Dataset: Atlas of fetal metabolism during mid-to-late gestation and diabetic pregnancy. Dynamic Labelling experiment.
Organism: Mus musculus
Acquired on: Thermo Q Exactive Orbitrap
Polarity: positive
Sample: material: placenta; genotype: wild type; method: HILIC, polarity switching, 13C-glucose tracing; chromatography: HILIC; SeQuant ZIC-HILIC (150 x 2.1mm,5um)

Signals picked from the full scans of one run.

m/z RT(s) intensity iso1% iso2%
284.052 474 2.7e4 - -
134.081 474 2.6e4 - -
282.117 474 2.5e4 - -
194.032 474 2.4e4 - -
314.074 474 2.2e4 - -
213.039 474 2.1e4 - -
269.076 474 2.0e4 - -
279.047 474 2.0e4 - -
72.056 474 1.9e4 - -
195.016 474 1.7e4 - -
140.043 474 1.5e4 - -
142.061 474 7.1e3 - -
405.008 478 6.6e4 - -
168.065 478 4.6e4 - -
668.024 478 3.8e4 - -
652.049 478 3.7e4 - -
218.149 478 3.3e4 - -
246.155 478 2.8e4 - -
614.107 478 2.3e4 - -
73.040 478 2.3e4 - -
257.041 478 2.0e4 - -
546.200 478 1.8e4 - -
422.034 478 1.6e4 - -
118.068 478 1.3e4 - -
625.113 478 1.2e4 - -
428.174 478 1.2e4 - -
306.047 478 1.0e4 - -
122.096 478 9.8e3 - -
572.065 478 9.2e3 - -
115.069 478 8.7e3 - -
263.073 478 8.4e3 - -
301.126 478 7.3e3 - -
109.028 478 7.1e3 - -
584.156 481 8.2e4 23 10
144.065 481 6.5e4 - -
239.031 481 5.1e4 - -
223.945 481 3.5e4 - -
123.044 481 2.9e4 - -
450.156 481 2.1e4 - -
126.055 481 2.1e4 - -
